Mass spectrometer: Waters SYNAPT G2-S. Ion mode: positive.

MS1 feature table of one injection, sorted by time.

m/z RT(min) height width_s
627.982 4.83 1.8e3 6
513.970 4.83 1.4e3 6
759.980 4.83 1.4e3 5
321.047 4.83 1.3e3 5
545.980 4.83 1.2e3 5
791.990 4.83 1.2e3 5
742.971 4.83 1.0e3 4
267.962 4.83 9.7e2 5
578.961 4.83 8.7e2 5
431.968 4.83 8.1e2 5
218.088 4.83 7.3e2 4
384.066 4.84 1.8e3 5
748.069 4.84 1.7e3 5
666.065 4.84 1.6e3 5
830.073 4.84 1.4e3 5
841.982 4.84 1.4e3 7
226.045 4.84 1.2e3 6
677.975 4.84 1.1e3 8
785.007 4.84 8.8e2 4
643.064 4.84 6.2e2 17
685.964 4.84 6.0e2 5
532.979 4.84 5.0e2 16
842.497 4.84 5.0e2 8
603.959 4.84 4.8e2 6
767.965 4.84 4.8e2 6
804.013 4.84 4.6e2 10
389.032 4.84 4.3e2 8
796.047 4.84 4.2e2 5
160.034 4.87 2.3e3 7
570.048 4.87 1.7e3 6
652.050 4.87 1.0e3 6
752.509 4.87 9.1e2 6
488.045 4.87 8.8e2 5
816.059 4.87 8.6e2 7
635.041 4.87 8.3e2 5
734.055 4.87 8.3e2 6
246.094 4.87 5.7e2 9
799.050 4.87 5.0e2 8
324.040 4.89 1.6e3 7
793.510 4.89 1.3e3 5
554.152 4.89 9.6e2 6
472.151 4.89 8.8e2 5
532.984 4.89 6.0e2 5
518.008 4.89 4.1e2 11
614.178 4.89 4.0e2 4
532.171 4.91 9.1e2 4
575.013 4.91 4.6e2 11
720.514 4.91 4.3e2 7
718.160 4.92 1.6e3 4
493.012 4.92 7.8e2 18
761.516 4.92 7.8e2 6
800.977 4.92 4.6e2 7
605.037 4.94 9.4e2 5
463.012 4.94 9.2e2 4
814.001 4.94 7.7e2 8
739.021 4.94 6.8e2 15
489.143 4.94 4.6e2 5
657.012 4.94 4.4e2 11
595.041 4.94 4.2e2 10
195.024 4.96 1.1e3 6
359.029 4.96 1.0e3 5
545.016 4.96 8.9e2 4
720.011 4.96 8.8e2 9
718.979 4.96 7.4e2 6
769.044 4.96 6.9e2 6
687.038 4.96 6.3e2 5
627.016 4.96 5.9e2 8
370.049 4.96 5.6e2 6
449.981 4.96 5.4e2 11
177.013 4.96 5.3e2 5
709.020 4.96 4.5e2 8
830.990 4.96 4.2e2 10
620.969 4.97 1.8e3 12
731.991 4.97 8.4e2 9
185.029 4.97 8.2e2 12
636.973 4.97 6.2e2 10
690.991 4.97 4.5e2 8
349.035 4.97 4.4e2 11
649.988 4.97 4.1e2 12
602.036 4.99 2.2e3 4
520.035 4.99 1.7e3 4
538.967 4.99 1.5e3 11
274.027 4.99 1.4e3 4
356.028 4.99 1.4e3 4
338.019 4.99 1.4e3 6
584.028 4.99 1.4e3 5
748.032 4.99 1.3e3 5
830.039 4.99 1.3e3 4
502.024 4.99 1.3e3 4
277.998 4.99 1.3e3 4
174.013 4.99 1.2e3 6
766.043 4.99 1.1e3 4
666.030 4.99 1.1e3 4
524.006 4.99 1.1e3 4
606.008 4.99 9.5e2 5
195.996 4.99 8.4e2 5
442.002 4.99 8.0e2 4
772.993 4.99 7.5e2 10
770.015 4.99 6.3e2 6
508.989 4.99 5.9e2 16
711.049 4.99 4.7e2 8
426.991 4.99 4.6e2 7
438.031 4.99 4.3e2 4
591.003 5.01 1.8e3 3
180.990 5.01 1.7e3 5
344.996 5.01 1.4e3 5
673.000 5.01 9.1e2 6
837.002 5.01 8.7e2 8
162.014 5.01 8.6e2 4
374.962 5.01 8.3e2 12
830.027 5.01 7.8e2 7
116.992 5.01 7.2e2 5
629.049 5.01 6.6e2 10
754.999 5.01 6.3e2 8
821.026 5.01 6.2e2 14
675.038 5.01 5.7e2 8
595.969 5.01 5.1e2 7
286.970 5.01 5.1e2 17
813.990 5.01 4.8e2 6
833.037 5.01 4.6e2 9
509.000 5.03 1.1e3 5
331.040 5.03 1.1e3 5
755.010 5.03 1.0e3 6
233.063 5.03 1.0e3 5
779.030 5.03 9.7e2 6
485.010 5.03 9.2e2 4
262.993 5.03 9.0e2 5
383.040 5.03 8.5e2 7
837.012 5.03 8.3e2 5
321.002 5.03 7.7e2 6
697.027 5.03 6.4e2 9
777.989 5.03 5.9e2 15
561.060 5.03 5.6e2 9
652.064 5.03 5.5e2 6
731.017 5.03 5.3e2 6
757.042 5.03 4.9e2 8
813.017 5.03 4.4e2 9
547.044 5.03 4.1e2 6
128.953 5.04 2.2e3 11
292.959 5.04 1.8e3 10
366.975 5.04 1.0e3 17
239.001 5.04 1.0e3 5
344.985 5.04 9.3e2 17
587.037 5.04 8.6e2 5
456.964 5.04 8.1e2 10
397.056 5.04 7.7e2 10
669.040 5.04 7.4e2 7
218.051 5.04 6.9e2 10
657.021 5.04 5.8e2 11
751.044 5.04 5.4e2 5
807.022 5.04 5.0e2 7
778.987 5.04 4.4e2 10
433.115 5.04 4.2e2 4
411.160 5.06 2.0e3 6
242.051 5.06 1.9e3 9
120.966 5.06 1.7e3 21
341.030 5.06 1.4e3 5
329.006 5.06 1.0e3 11
505.035 5.06 9.6e2 6
433.143 5.06 9.4e2 10
158.019 5.06 7.5e2 9
150.997 5.06 6.9e2 5
315.004 5.06 6.8e2 4
379.120 5.06 5.9e2 6
259.027 5.06 5.8e2 9
833.045 5.06 5.6e2 8
315.053 5.06 5.5e2 8
546.953 5.06 4.4e2 7
406.056 5.06 4.4e2 8
181.008 5.06 4.0e2 11
247.003 5.08 9.9e2 12
206.040 5.08 8.2e2 6
337.089 5.08 8.1e2 10
247.091 5.08 7.4e2 11
134.019 5.08 6.0e2 15
300.945 5.08 4.7e2 8
347.121 5.08 4.7e2 6
267.109 5.08 4.5e2 8
404.028 5.08 4.2e2 6
136.940 5.08 4.1e2 10
177.024 5.09 1.4e3 16
248.098 5.09 1.2e3 7
675.048 5.09 7.9e2 11
325.139 5.09 7.9e2 9
757.051 5.09 7.3e2 10
190.045 5.09 6.4e2 8
269.072 5.09 6.0e2 9
201.024 5.09 5.9e2 13
262.980 5.09 4.6e2 19
615.026 5.09 4.6e2 11
533.022 5.09 4.1e2 6
293.062 5.11 2.4e3 7
219.035 5.11 2.3e3 14
511.038 5.11 1.4e3 12
451.017 5.11 1.1e3 10
251.136 5.11 1.1e3 12
373.049 5.11 9.5e2 6
262.077 5.11 9.0e2 10
263.136 5.11 6.3e2 10
527.012 5.11 6.1e2 8
429.037 5.11 5.0e2 12
220.068 5.11 4.9e2 15
593.042 5.11 4.7e2 12
166.084 5.11 4.0e2 11
204.134 5.14 2.0e3 13
221.003 5.14 1.9e3 7
223.055 5.14 1.2e3 5
144.047 5.14 1.0e3 13
226.115 5.14 8.1e2 6
235.008 5.14 8.0e2 11
348.069 5.14 6.7e2 7
171.003 5.14 6.2e2 7
315.104 5.14 5.7e2 10
245.074 5.14 4.9e2 9
671.078 5.16 1.8e3 5
378.982 5.16 1.1e3 5
199.021 5.16 9.7e2 6
201.073 5.16 9.2e2 5
262.037 5.16 7.6e2 3
258.132 5.16 5.6e2 7
306.002 5.16 4.4e2 6
501.067 5.16 4.0e2 7
236.976 5.16 4.0e2 5
333.018 5.17 9.5e2 13
216.032 5.17 7.6e2 7
136.075 5.17 4.6e2 6
183.074 5.17 4.6e2 5
223.068 5.17 4.2e2 11
311.036 5.19 1.1e3 12
181.037 5.19 1.1e3 19
157.060 5.19 9.3e2 10
192.998 5.19 6.7e2 13
240.095 5.21 1.7e3 16
398.023 5.21 1.4e3 11
203.019 5.21 7.0e2 15
111.055 5.21 6.3e2 11
132.102 5.21 6.3e2 8
185.040 5.21 5.2e2 11
197.053 5.21 5.1e2 10
276.144 5.21 4.6e2 17
186.088 5.21 4.4e2 12
123.055 5.23 1.7e3 8
307.136 5.23 8.5e2 8
245.148 5.24 7.9e2 8
141.066 5.24 7.1e2 6
361.071 5.24 6.5e2 11
323.111 5.24 5.3e2 7
317.121 5.24 4.9e2 7
126.022 5.24 4.0e2 23
254.111 5.26 1.3e3 6
349.112 5.26 8.0e2 9
333.141 5.26 7.6e2 6
252.066 5.26 7.3e2 5
174.087 5.26 6.0e2 25
187.107 5.26 5.7e2 15
155.043 5.26 5.4e2 12
135.005 5.26 4.6e2 15
269.111 5.28 1.0e3 8
349.115 5.28 6.8e2 6
348.991 5.28 5.9e2 12
227.102 5.28 4.0e2 25
309.095 5.30 2.0e3 8
146.081 5.30 7.8e2 9
284.333 5.30 5.0e2 9
267.133 5.30 4.4e2 13
227.139 5.30 4.2e2 24
705.378 5.31 1.9e3 5
130.050 5.31 1.9e3 6
249.024 5.31 1.3e3 6
194.042 5.31 9.2e2 6
146.118 5.31 8.4e2 6
264.998 5.31 7.9e2 6
227.043 5.31 7.5e2 7
100.075 5.31 5.7e2 8
186.106 5.33 8.6e2 6
229.128 5.33 8.6e2 10
343.063 5.33 8.4e2 12
253.128 5.33 6.1e2 8
199.069 5.33 6.0e2 4
294.180 5.33 5.7e2 9
166.097 5.35 7.0e2 11
242.102 5.35 5.8e2 13
145.049 5.35 5.2e2 11
334.335 5.35 4.4e2 21
230.095 5.35 4.1e2 12
211.107 5.35 4.0e2 14
304.164 5.36 2.0e3 14
230.158 5.36 1.6e3 25
261.123 5.36 1.5e3 11
221.128 5.36 9.3e2 14
307.099 5.36 7.9e2 11
195.113 5.36 5.2e2 20
222.043 5.36 4.3e2 11
110.071 5.38 2.2e3 7
240.053 5.38 1.6e3 8
220.069 5.38 5.1e2 6
152.082 5.41 1.8e3 6
156.077 5.41 1.4e3 7
279.170 5.41 8.9e2 14
209.128 5.41 8.6e2 20
180.076 5.41 6.5e2 7
134.096 5.41 5.9e2 13
153.040 5.43 1.4e3 6
238.074 5.43 9.7e2 7
269.114 5.43 7.7e2 8
323.038 5.43 5.5e2 6
136.014 5.43 4.9e2 6
307.065 5.43 4.9e2 9
192.067 5.43 4.8e2 6
125.071 5.43 4.4e2 18
288.201 5.44 5.0e2 20
305.113 5.44 4.1e2 14
290.123 5.46 7.6e2 22
214.118 5.46 5.9e2 5
124.024 5.46 5.5e2 13
239.139 5.48 9.5e2 15
200.103 5.48 7.5e2 6
282.180 5.48 6.4e2 7
252.159 5.48 5.7e2 13
303.110 5.48 5.6e2 6
413.122 5.50 8.7e2 6
280.165 5.50 7.9e2 21
104.071 5.50 4.7e2 16
210.112 5.50 4.4e2 11
200.010 5.51 1.2e3 6
256.069 5.51 7.9e2 7
159.028 5.51 5.7e2 8
413.997 5.51 5.5e2 5
298.092 5.51 5.2e2 8
275.160 5.51 4.7e2 6
147.091 5.51 4.5e2 17
127.050 5.51 4.4e2 6
185.093 5.51 4.0e2 7
240.095 5.53 2.1e3 6
144.045 5.53 6.4e2 7
697.144 5.53 6.1e2 3
159.077 5.53 5.8e2 7
269.123 5.53 5.8e2 6
326.088 5.53 5.7e2 9
323.111 5.53 4.7e2 8
334.338 5.53 4.7e2 10
158.117 5.53 4.6e2 36
307.134 5.53 4.2e2 4
245.147 5.53 4.0e2 6
283.139 5.55 2.1e3 17
224.092 5.55 6.7e2 8
197.053 5.55 6.7e2 7
196.097 5.55 6.6e2 9
267.133 5.55 5.1e2 8
114.055 5.55 4.8e2 30
190.118 5.56 2.0e3 21
203.139 5.56 6.6e2 13
381.173 5.56 5.1e2 9
155.043 5.56 4.7e2 7
319.137 5.56 4.1e2 19
152.057 5.58 6.9e2 8
263.141 5.58 6.7e2 6
327.010 5.58 5.5e2 6
346.053 5.58 4.9e2 11
461.258 5.58 4.1e2 15
113.023 5.60 1.8e3 8
311.037 5.60 1.3e3 6
229.129 5.60 8.9e2 10
253.129 5.62 7.6e2 7
348.994 5.62 6.0e2 5
155.081 5.63 9.3e2 20
447.090 5.65 7.1e2 10
261.123 5.68 2.1e3 7
170.032 5.68 6.2e2 20
281.098 5.68 5.0e2 15
154.059 5.70 4.9e2 13
239.138 5.71 8.2e2 8
343.063 5.71 6.8e2 5
334.175 5.71 5.6e2 19
154.132 5.71 4.9e2 8
251.140 5.71 4.4e2 12
241.129 5.73 6.5e2 20
134.096 5.73 5.9e2 5
145.049 5.73 4.6e2 11
136.048 5.75 7.3e2 20
271.137 5.75 5.3e2 4
382.109 5.75 5.0e2 11
128.070 5.75 4.7e2 11
202.071 5.75 4.5e2 18
204.069 5.78 9.6e2 6
269.125 5.78 5.7e2 7
132.065 5.78 4.0e2 6
326.086 5.80 8.3e2 5
143.033 5.80 6.0e2 19
265.154 5.82 8.2e2 20
298.089 5.82 5.3e2 7
115.050 5.82 5.0e2 13
346.055 5.83 5.5e2 5
114.066 5.85 1.2e3 20
152.057 5.85 6.6e2 8
323.216 5.85 5.6e2 11
525.282 5.87 7.8e2 6
302.115 5.87 5.1e2 11
263.146 5.88 2.3e3 19
154.134 5.88 7.8e2 20
